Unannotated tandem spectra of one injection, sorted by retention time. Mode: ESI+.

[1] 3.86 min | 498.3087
(89.051 8.6)
(103.075 7.6)
(133.088 18.6)
(170.117 7.4)
(226.111 7.8)
(232.096 6.6)
(283.246 14.5)
(284.244 7.4)
(287.893 8.1)
(350.175 8.3)
(374.977 7.4)
(414.780 9.8)
(455.314 6.9)
(472.879 7.4)
(486.915 7.8)
(495.299 6.9)
(496.222 9.8)
(498.311 100.0)

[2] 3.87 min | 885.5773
(83.019 7.8)
(200.970 8.0)
(227.170 8.9)
(231.126 7.8)
(316.876 7.5)
(341.313 9.1)
(378.139 6.7)
(411.067 6.4)
(477.742 9.1)
(614.666 7.1)
(687.242 7.1)
(694.708 6.9)
(755.798 6.7)
(798.303 10.2)
(822.948 6.7)
(841.996 6.7)
(883.590 8.6)
(885.580 100.0)

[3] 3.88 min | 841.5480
(80.951 10.1)
(221.152 8.2)
(224.093 9.8)
(235.099 11.0)
(251.115 10.4)
(297.236 11.0)
(536.000 8.5)
(644.011 11.0)
(652.495 15.6)
(666.226 10.4)
(671.586 9.1)
(673.650 7.9)
(710.373 11.9)
(722.732 8.5)
(750.502 10.4)
(822.455 8.2)
(837.612 11.0)
(841.546 100.0)

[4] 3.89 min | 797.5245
(147.104 11.5)
(151.993 14.2)
(173.077 10.8)
(211.106 12.2)
(263.013 11.2)
(323.033 11.5)
(431.240 13.5)
(522.694 11.8)
(574.641 11.2)
(614.101 11.2)
(686.877 11.8)
(692.746 11.8)
(698.202 20.3)
(700.740 10.8)
(703.470 14.9)
(731.144 16.9)
(750.947 15.5)
(797.524 100.0)

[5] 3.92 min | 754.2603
(286.130 12.8)
(299.141 100.0)
(300.134 21.0)
(318.099 9.1)
(349.107 9.3)
(450.117 31.1)
(451.123 14.6)
(452.117 8.2)
(468.844 7.6)
(469.132 14.6)
(543.653 8.9)
(563.436 7.8)
(584.259 95.9)
(585.270 17.9)
(586.292 8.0)
(620.146 9.3)
(620.888 9.3)
(736.245 9.9)

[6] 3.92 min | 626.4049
(119.960 5.5)
(155.101 6.7)
(231.141 6.5)
(255.209 23.5)
(273.221 15.6)
(372.975 5.1)
(383.231 5.0)
(447.315 10.7)
(509.289 5.5)
(513.129 6.1)
(541.023 10.6)
(559.022 7.4)
(592.087 6.7)
(622.974 9.7)
(623.034 100.0)
(623.349 5.3)
(624.034 30.8)
(624.347 9.2)

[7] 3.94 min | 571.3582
(89.058 10.4)
(117.089 20.8)
(119.073 9.2)
(160.136 10.6)
(161.119 9.5)
(292.109 10.2)
(293.196 9.0)
(321.144 5.5)
(328.940 10.4)
(399.774 6.5)
(417.839 12.7)
(501.581 6.9)
(511.927 7.6)
(532.992 5.8)
(555.675 6.0)
(567.044 6.7)
(568.339 7.4)
(571.358 100.0)

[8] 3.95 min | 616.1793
(83.021 5.6)
(133.090 8.5)
(166.088 5.9)
(175.132 5.2)
(256.009 5.2)
(265.943 10.3)
(299.144 9.0)
(309.949 5.6)
(359.889 7.6)
(413.977 7.3)
(483.934 5.4)
(504.861 5.4)
(557.152 19.8)
(558.165 8.1)
(568.861 6.1)
(599.260 5.9)
(614.322 5.4)
(616.179 100.0)

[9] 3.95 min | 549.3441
(89.060 13.9)
(131.102 5.2)
(140.063 5.9)
(147.101 9.5)
(183.131 5.9)
(198.142 4.8)
(346.159 6.4)
(402.310 5.2)
(455.197 5.0)
(475.191 5.0)
(527.033 4.8)
(528.878 4.8)
(529.196 5.8)
(530.197 6.6)
(538.852 5.8)
(547.106 5.0)
(547.325 8.9)
(549.339 100.0)

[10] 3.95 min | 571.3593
(103.077 9.0)
(144.979 8.5)
(147.104 10.0)
(173.121 9.5)
(208.136 9.0)
(223.089 8.7)
(245.140 10.5)
(261.072 8.7)
(261.156 14.2)
(300.211 8.5)
(305.249 9.0)
(343.948 8.5)
(418.744 8.3)
(530.988 9.8)
(532.137 8.3)
(568.344 9.2)
(568.850 8.3)
(571.351 100.0)

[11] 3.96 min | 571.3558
(87.045 3.5)
(89.060 3.3)
(103.078 8.3)
(147.102 5.8)
(177.113 3.4)
(235.150 3.8)
(264.176 6.2)
(296.831 3.4)
(333.208 3.7)
(374.767 3.4)
(396.955 3.4)
(447.084 3.5)
(497.002 4.4)
(505.443 3.7)
(509.808 4.7)
(550.343 3.4)
(568.885 3.5)
(571.358 100.0)

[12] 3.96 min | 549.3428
(89.065 9.5)
(100.901 5.0)
(103.076 12.2)
(145.098 7.0)
(147.099 6.4)
(172.077 4.2)
(191.127 10.2)
(205.083 4.2)
(223.142 9.7)
(249.166 5.9)
(317.195 4.3)
(335.759 6.4)
(354.917 4.9)
(402.703 5.5)
(428.900 6.7)
(529.206 8.0)
(547.360 6.2)
(549.344 100.0)

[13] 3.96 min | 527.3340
(103.079 9.3)
(143.105 6.5)
(145.121 8.9)
(177.109 10.3)
(191.121 13.6)
(194.120 6.7)
(205.151 6.1)
(205.860 6.5)
(278.998 7.1)
(281.979 11.0)
(310.874 6.1)
(388.854 7.5)
(398.964 7.1)
(421.908 9.5)
(427.751 6.5)
(459.112 6.5)
(469.433 6.7)
(527.330 100.0)

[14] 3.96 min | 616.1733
(80.951 6.4)
(117.094 7.8)
(118.000 5.4)
(253.141 5.6)
(271.130 5.9)
(301.121 5.6)
(369.165 5.6)
(460.755 5.2)
(477.980 5.9)
(478.998 5.2)
(485.238 7.4)
(521.035 7.2)
(530.656 5.4)
(540.006 6.5)
(554.755 6.2)
(557.165 15.4)
(614.178 14.9)
(616.178 100.0)

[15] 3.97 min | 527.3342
(103.078 9.7)
(105.090 3.9)
(120.090 3.9)
(148.109 4.3)
(191.133 4.6)
(194.131 4.1)
(196.965 4.0)
(209.127 5.0)
(249.177 5.1)
(265.150 4.0)
(354.756 3.9)
(357.078 5.1)
(430.059 4.6)
(432.323 5.6)
(477.964 4.1)
(503.038 4.9)
(525.339 6.4)
(527.331 100.0)

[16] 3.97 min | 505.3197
(87.065 11.3)
(103.069 12.4)
(147.102 9.1)
(161.117 8.7)
(163.147 9.6)
(168.067 5.8)
(247.095 8.0)
(247.150 9.3)
(248.903 6.4)
(314.172 9.3)
(351.085 6.7)
(369.246 7.1)
(437.018 7.3)
(453.352 10.2)
(469.278 9.8)
(502.306 6.7)
(503.452 7.1)
(505.316 100.0)

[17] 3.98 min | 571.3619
(90.977 35.1)
(103.077 100.0)
(143.083 55.4)
(147.107 39.2)
(168.936 52.7)
(206.946 35.1)
(260.851 31.1)
(276.794 36.5)
(463.278 32.4)
(485.269 41.9)
(489.822 31.1)
(508.304 32.4)
(512.807 24.3)
(533.206 24.3)
(551.195 27.0)
(568.350 58.1)
(569.332 28.4)
(569.375 66.2)

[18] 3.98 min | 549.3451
(89.061 14.9)
(101.965 7.7)
(103.078 11.6)
(117.095 9.7)
(147.091 7.2)
(155.112 12.1)
(254.823 10.6)
(371.322 7.7)
(419.357 13.4)
(439.316 10.9)
(493.189 10.2)
(494.971 8.7)
(501.609 12.6)
(530.199 16.3)
(546.845 9.2)
(547.241 11.4)
(547.733 12.1)
(549.345 100.0)

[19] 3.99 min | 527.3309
(87.081 9.2)
(114.147 10.7)
(117.057 8.7)
(131.002 7.7)
(137.004 11.2)
(147.104 17.9)
(179.146 8.4)
(189.119 7.9)
(205.136 7.4)
(247.029 7.1)
(267.169 8.2)
(326.675 9.9)
(371.772 9.9)
(451.166 9.7)
(454.501 12.5)
(525.296 9.2)
(525.822 11.2)
(527.336 100.0)

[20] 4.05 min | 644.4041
(163.060 12.9)
(221.010 8.1)
(227.068 12.3)
(249.115 12.0)
(250.181 13.5)
(253.132 9.6)
(268.052 11.7)
(269.126 11.1)
(305.190 9.9)
(323.142 9.6)
(360.351 10.2)
(451.314 8.4)
(478.789 8.4)
(527.699 10.2)
(577.865 8.1)
(641.412 13.5)
(642.085 9.9)
(644.404 100.0)

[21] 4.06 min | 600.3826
(89.059 53.6)
(103.076 100.0)
(117.090 95.6)
(133.085 50.7)
(191.125 55.1)
(216.141 66.7)
(248.270 58.0)
(265.165 58.0)
(383.886 49.3)
(386.786 52.2)
(421.970 52.2)
(424.993 52.2)
(447.208 58.0)
(457.066 47.8)
(483.275 47.8)
(525.945 72.4)
(527.078 49.3)
(597.370 53.6)

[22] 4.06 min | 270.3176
(123.114 8.7)
(186.220 26.6)
(213.154 6.0)
(220.906 6.9)
(270.318 100.0)

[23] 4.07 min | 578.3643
(89.058 7.3)
(101.062 5.4)
(102.066 5.7)
(103.075 15.1)
(129.080 5.4)
(133.089 6.4)
(147.109 6.9)
(154.109 7.0)
(177.109 11.3)
(205.149 12.1)
(347.195 5.5)
(426.097 6.6)
(447.171 5.5)
(515.307 6.0)
(516.622 5.7)
(575.337 7.0)
(576.327 6.1)
(578.366 100.0)

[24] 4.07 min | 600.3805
(104.044 8.7)
(142.939 5.2)
(162.915 4.8)
(194.125 6.9)
(220.151 6.9)
(300.857 6.3)
(399.980 5.5)
(403.802 5.5)
(414.293 4.7)
(477.313 7.6)
(499.155 4.5)
(527.697 4.8)
(540.904 8.1)
(541.159 6.3)
(557.812 4.7)
(597.235 4.8)
(598.410 5.3)
(600.376 100.0)

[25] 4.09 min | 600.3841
(89.059 6.3)
(133.085 6.1)
(147.103 7.7)
(156.986 5.0)
(177.115 5.5)
(333.682 7.0)
(371.101 5.9)
(429.767 6.1)
(449.863 5.9)
(472.020 6.3)
(502.118 11.2)
(512.794 5.7)
(525.363 7.0)
(525.769 8.1)
(551.340 5.7)
(597.927 5.5)
(598.381 14.0)
(600.378 100.0)

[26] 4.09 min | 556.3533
(103.076 26.6)
(134.087 6.9)
(143.112 8.5)
(147.103 6.1)
(161.123 6.1)
(165.096 9.5)
(209.130 6.7)
(315.109 6.9)
(379.029 7.9)
(385.965 5.9)
(433.079 6.3)
(437.202 7.3)
(449.683 5.9)
(470.467 5.9)
(475.368 6.3)
(477.337 5.9)
(549.327 5.9)
(556.349 100.0)

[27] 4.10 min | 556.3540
(87.081 12.7)
(101.059 6.1)
(103.078 7.9)
(130.099 7.1)
(147.104 12.9)
(256.174 7.5)
(259.149 6.8)
(288.192 6.4)
(310.973 5.9)
(335.105 6.1)
(353.171 6.1)
(410.231 6.1)
(440.243 6.2)
(440.984 7.1)
(444.736 6.4)
(487.819 7.3)
(553.328 6.6)
(556.346 100.0)

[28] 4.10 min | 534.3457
(126.023 10.6)
(147.103 12.6)
(173.134 10.1)
(191.131 10.9)
(201.151 8.9)
(205.143 11.1)
(241.037 10.6)
(282.988 10.9)
(355.129 7.2)
(361.869 8.2)
(401.261 7.5)
(422.946 7.0)
(429.692 7.7)
(484.760 8.0)
(487.716 7.0)
(489.086 8.0)
(494.994 7.7)
(534.340 100.0)

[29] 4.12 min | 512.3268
(103.073 26.4)
(133.087 9.7)
(147.102 7.6)
(176.127 9.9)
(191.123 7.6)
(192.934 9.9)
(223.104 7.6)
(232.928 9.2)
(234.870 10.2)
(346.957 8.1)
(388.776 7.6)
(411.351 9.9)
(420.113 7.3)
(433.812 9.2)
(470.708 8.4)
(470.834 8.9)
(488.797 11.8)
(512.321 100.0)

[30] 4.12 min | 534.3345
(80.948 4.6)
(89.060 4.6)
(145.107 7.3)
(147.103 5.4)
(163.001 4.6)
(165.088 5.4)
(206.938 4.7)
(332.783 4.8)
(355.197 6.1)
(355.694 6.3)
(359.759 4.7)
(411.174 5.4)
(431.210 6.0)
(459.137 4.7)
(501.991 5.6)
(505.973 6.0)
(508.771 5.3)
(534.337 100.0)

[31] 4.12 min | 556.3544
(101.060 7.9)
(103.079 12.7)
(162.907 16.4)
(194.932 9.4)
(206.147 9.4)
(215.124 10.2)
(240.851 9.1)
(246.155 11.6)
(270.316 9.4)
(317.178 8.2)
(383.032 8.8)
(393.875 9.4)
(470.915 7.9)
(472.777 8.8)
(493.380 7.9)
(494.676 13.3)
(500.760 9.4)
(556.355 100.0)

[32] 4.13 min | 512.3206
(89.060 12.2)
(161.111 8.4)
(165.084 15.2)
(176.062 10.6)
(205.141 5.7)
(235.161 6.8)
(333.989 8.7)
(335.855 8.7)
(341.092 11.4)
(393.198 6.0)
(416.311 7.3)
(421.188 6.2)
(435.210 10.9)
(445.700 7.3)
(475.212 9.0)
(478.196 11.7)
(498.014 9.8)
(512.324 100.0)

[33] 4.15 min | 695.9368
(89.058 12.5)
(133.087 14.7)
(221.115 8.1)
(322.200 9.1)
(329.174 9.4)
(414.291 11.2)
(437.268 8.1)
(491.723 7.2)
(513.043 9.1)
(534.930 11.2)
(559.612 8.8)
(560.183 7.5)
(578.512 7.8)
(620.009 8.4)
(648.863 7.8)
(656.693 10.3)
(660.372 8.1)
(695.935 100.0)

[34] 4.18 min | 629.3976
(83.021 7.6)
(103.071 9.2)
(109.075 11.3)
(115.074 8.0)
(146.080 7.6)
(156.996 8.0)
(165.099 7.6)
(205.143 12.0)
(257.185 11.3)
(335.184 10.6)
(398.960 7.8)
(425.975 11.8)
(456.736 9.2)
(503.305 7.8)
(567.553 9.0)
(626.097 9.7)
(626.901 8.0)
(629.399 100.0)

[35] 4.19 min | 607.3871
(101.059 6.4)
(103.075 8.3)
(105.081 6.8)
(133.085 6.8)
(147.104 19.8)
(161.112 6.8)
(205.146 7.4)
(220.148 8.9)
(225.087 7.6)
(249.166 7.0)
(317.121 8.5)
(395.251 7.2)
(404.000 6.6)
(490.968 8.9)
(573.309 6.6)
(587.004 6.8)
(605.391 8.3)
(607.388 100.0)

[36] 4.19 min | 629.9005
(87.081 22.1)
(97.069 24.3)
(133.090 17.7)
(147.102 21.5)
(169.115 27.1)
(201.113 21.5)
(203.074 23.2)
(230.904 18.8)
(354.862 18.8)
(405.117 19.9)
(502.412 17.7)
(506.927 19.9)
(574.027 18.2)
(575.488 22.6)
(582.701 17.7)
(609.315 21.0)
(618.412 20.4)
(629.899 100.0)

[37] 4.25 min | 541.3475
(134.091 13.0)
(147.080 8.5)
(191.127 9.8)
(193.147 10.4)
(208.144 8.9)
(223.900 9.5)
(235.180 16.1)
(269.139 15.5)
(311.005 9.5)
(340.372 11.7)
(456.815 11.4)
(459.830 9.5)
(480.102 8.9)
(493.252 10.4)
(493.807 19.9)
(505.130 10.1)
(539.318 19.9)
(541.348 100.0)

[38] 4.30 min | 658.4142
(99.080 6.8)
(99.971 7.2)
(103.078 9.9)
(131.107 17.2)
(191.128 8.0)
(213.148 7.0)
(300.724 7.0)
(454.314 10.6)
(456.213 11.1)
(536.375 10.1)
(550.505 8.5)
(555.655 7.7)
(622.886 10.9)
(636.932 10.1)
(649.762 9.4)
(651.855 10.6)
(656.812 8.0)
(658.421 100.0)

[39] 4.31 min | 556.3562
(147.101 28.1)
(171.011 10.4)
(177.109 12.5)
(184.124 9.8)
(253.149 16.5)
(329.197 13.1)
(337.234 9.1)
(355.846 10.4)
(385.246 11.3)
(398.121 11.0)
(428.957 10.4)
(456.011 10.4)
(488.395 11.6)
(501.233 13.4)
(536.043 8.8)
(553.347 10.1)
(554.314 11.0)
(556.355 100.0)

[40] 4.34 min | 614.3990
(87.081 7.4)
(284.816 8.8)
(289.009 9.5)
(322.187 7.4)
(326.768 7.2)
(329.144 6.3)
(369.709 7.7)
(434.800 9.0)
(469.708 6.5)
(477.008 6.5)
(480.215 7.2)
(511.594 7.0)
(514.771 6.3)
(578.852 6.8)
(595.358 8.8)
(611.245 7.0)
(611.586 7.0)
(614.390 100.0)

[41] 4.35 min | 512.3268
(87.043 11.2)
(89.055 8.0)
(103.080 8.9)
(130.973 10.3)
(184.880 8.0)
(223.155 11.5)
(230.871 7.8)
(231.140 14.1)
(277.720 10.6)
(295.199 14.4)
(367.865 10.1)
(391.753 8.3)
(429.337 8.6)
(447.252 8.3)
(470.481 9.5)
(509.988 15.5)
(510.326 19.5)
(512.323 100.0)

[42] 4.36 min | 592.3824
(103.077 21.7)
(146.913 11.0)
(147.105 11.9)
(234.163 10.7)
(258.811 10.4)
(295.846 9.2)
(306.872 9.5)
(311.212 9.5)
(447.740 10.7)
(468.103 10.7)
(487.790 10.7)
(510.829 15.7)
(536.312 9.2)
(539.705 9.2)
(560.831 9.5)
(563.424 9.8)
(589.870 14.2)
(592.376 100.0)

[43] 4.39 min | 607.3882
(89.060 15.2)
(115.964 12.1)
(133.086 12.8)
(145.111 9.7)
(159.968 11.8)
(187.115 14.5)
(241.179 9.7)
(296.076 9.7)
(311.325 15.9)
(319.022 14.5)
(324.112 12.8)
(329.199 14.9)
(423.847 10.4)
(543.976 11.1)
(569.320 13.5)
(570.377 17.0)
(604.377 11.4)
(607.384 100.0)

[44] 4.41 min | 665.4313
(115.074 59.8)
(184.073 34.0)
(189.148 33.0)
(381.996 30.9)
(382.395 35.0)
(411.163 32.0)
(489.360 37.1)
(504.524 37.1)
(555.566 30.9)
(576.589 45.3)
(585.380 36.1)
(592.878 33.0)
(605.870 29.9)
(619.962 29.9)
(622.026 100.0)
(630.388 48.5)
(645.917 48.5)
(663.458 43.3)

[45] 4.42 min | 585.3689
(139.890 9.5)
(176.985 6.5)
(217.141 8.5)
(297.122 7.3)
(374.825 11.5)
(399.142 8.8)
(402.998 11.2)
(429.387 10.0)
(438.716 9.5)
(444.125 7.3)
(470.887 10.0)
(478.748 9.7)
(497.693 10.0)
(500.763 7.0)
(517.787 6.8)
(582.346 6.8)
(583.262 34.3)
(585.370 100.0)

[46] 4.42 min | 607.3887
(176.133 10.2)
(222.008 11.7)
(240.150 13.3)
(277.796 8.6)
(288.199 12.3)
(354.716 7.7)
(367.071 16.4)
(407.164 14.2)
(422.347 11.1)
(443.755 10.8)
(486.367 10.8)
(507.281 11.1)
(516.167 8.3)
(541.989 11.4)
(549.630 9.9)
(558.675 8.3)
(564.832 12.7)
(607.387 100.0)

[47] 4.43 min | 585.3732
(131.108 7.8)
(159.131 8.2)
(211.144 7.2)
(237.157 7.4)
(269.129 6.9)
(307.191 7.6)
(344.116 7.4)
(356.680 7.2)
(375.324 9.3)
(432.135 6.1)
(458.688 6.3)
(470.036 6.7)
(546.598 6.7)
(554.435 8.8)
(562.252 7.0)
(583.238 10.7)
(583.268 20.8)
(585.370 100.0)

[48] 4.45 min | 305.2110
(121.013 6.6)
(143.881 7.9)
(162.905 9.4)
(174.992 6.9)
(180.120 4.6)
(190.168 9.2)
(221.869 9.4)
(239.109 6.1)
(241.189 8.1)
(243.136 5.9)
(294.149 9.7)
(305.212 100.0)

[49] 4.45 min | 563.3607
(88.048 13.5)
(101.062 9.2)
(101.096 21.9)
(131.102 8.4)
(137.102 9.5)
(145.121 14.1)
(212.120 10.1)
(222.083 8.1)
(231.012 9.5)
(325.127 8.6)
(328.738 6.6)
(418.041 10.4)
(425.167 9.8)
(446.373 8.6)
(522.016 10.4)
(538.009 6.6)
(541.963 12.7)
(563.360 100.0)

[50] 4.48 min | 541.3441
(184.895 8.1)
(185.133 9.5)
(193.002 7.2)
(196.922 7.0)
(215.096 7.0)
(252.163 12.0)
(253.151 8.9)
(355.310 8.4)
(385.663 8.9)
(423.247 7.8)
(449.319 14.8)
(478.722 8.6)
(498.668 9.2)
(503.274 7.0)
(510.749 7.5)
(538.338 23.4)
(539.344 24.0)
(541.348 100.0)

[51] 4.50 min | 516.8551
(81.032 48.4)
(90.977 92.2)
(133.089 67.2)
(200.883 54.7)
(281.175 48.4)
(303.294 43.8)
(309.915 60.9)
(314.182 62.5)
(325.038 65.6)
(335.048 56.2)
(380.812 43.8)
(381.763 46.9)
(414.064 51.6)
(426.808 54.7)
(433.230 57.8)
(437.975 50.0)
(505.296 65.6)
(514.990 100.0)

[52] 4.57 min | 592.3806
(89.063 10.5)
(133.930 12.8)
(145.902 13.7)
(180.101 8.9)
(191.131 9.9)
(237.158 11.2)
(301.209 16.6)
(303.918 10.5)
(335.182 11.8)
(356.152 8.9)
(389.169 12.1)
(400.784 11.8)
(506.854 11.5)
(517.669 8.9)
(523.337 13.4)
(571.090 15.3)
(575.425 9.9)
(592.382 100.0)

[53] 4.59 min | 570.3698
(89.059 3.9)
(103.076 9.0)
(115.110 7.8)
(145.125 7.4)
(159.141 5.0)
(173.117 4.3)
(191.132 4.5)
(194.102 4.0)
(225.081 4.1)
(324.222 4.8)
(370.246 4.2)
(371.168 4.3)
(521.403 4.3)
(547.990 4.5)
(567.320 6.3)
(567.879 4.2)
(568.362 4.9)
(570.362 100.0)

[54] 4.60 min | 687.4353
(101.096 9.2)
(103.070 9.2)
(104.080 8.4)
(194.105 9.2)
(237.952 8.2)
(361.052 10.6)
(458.743 9.0)
(483.181 10.1)
(495.774 10.3)
(518.591 8.7)
(546.817 10.1)
(574.621 8.7)
(614.906 8.4)
(620.694 8.7)
(646.082 10.1)
(685.342 8.7)
(685.462 9.8)
(687.439 100.0)

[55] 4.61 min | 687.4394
(133.092 10.8)
(168.113 10.5)
(214.114 14.2)
(231.092 11.5)
(299.147 12.8)
(371.170 16.9)
(497.724 12.8)
(502.695 14.5)
(521.096 11.5)
(538.187 15.9)
(569.866 11.2)
(570.739 12.8)
(592.202 11.2)
(593.649 13.5)
(603.408 10.5)
(644.423 11.2)
(685.855 10.8)
(687.438 100.0)

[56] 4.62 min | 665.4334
(87.080 37.0)
(89.057 34.8)
(101.096 37.0)
(145.088 47.8)
(145.118 38.0)
(161.123 44.6)
(167.142 40.2)
(189.148 52.2)
(198.136 48.9)
(252.041 38.0)
(283.267 41.3)
(374.850 53.3)
(459.159 33.7)
(475.773 32.6)
(558.026 33.7)
(590.120 43.5)
(622.025 100.0)
(663.415 69.6)

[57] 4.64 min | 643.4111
(99.079 13.1)
(131.107 14.5)
(194.121 16.8)
(209.079 16.8)
(223.124 18.2)
(261.180 17.3)
(418.089 15.9)
(427.757 17.3)
(486.455 22.0)
(503.259 15.4)
(505.299 15.0)
(561.599 15.0)
(571.741 13.1)
(621.157 18.7)
(625.084 14.5)
(631.634 18.7)
(641.428 18.2)
(643.410 100.0)

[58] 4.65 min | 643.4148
(103.075 11.6)
(115.078 15.9)
(133.087 9.7)
(147.102 13.1)
(153.104 11.6)
(378.227 13.7)
(385.265 10.0)
(475.756 10.3)
(527.213 16.9)
(547.153 12.2)
(558.598 10.6)
(573.691 10.3)
(599.165 10.0)
(600.375 10.6)
(607.390 13.7)
(619.605 11.6)
(640.923 10.3)
(643.410 100.0)

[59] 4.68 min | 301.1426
(96.090 7.2)
(115.072 7.6)
(115.954 6.7)
(135.118 5.6)
(171.143 5.7)
(190.092 7.8)
(209.194 9.1)
(216.985 8.1)
(258.253 8.5)
(262.837 5.6)
(265.253 10.4)
(276.110 7.2)
(276.875 7.2)
(283.257 7.6)
(288.106 6.1)
(297.917 6.7)
(299.348 5.6)
(301.145 100.0)

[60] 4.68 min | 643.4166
(105.092 9.5)
(172.077 8.7)
(173.098 11.1)
(202.131 10.8)
(239.152 8.5)
(291.843 9.8)
(299.159 8.0)
(313.037 8.2)
(329.208 7.7)
(333.034 8.7)
(343.221 7.7)
(346.175 11.8)
(373.297 10.3)
(471.101 8.5)
(533.672 8.7)
(581.214 8.0)
(582.898 7.7)
(643.410 100.0)

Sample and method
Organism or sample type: Homo sapiens
Instrument: maXis
Title: DrugMetabolism
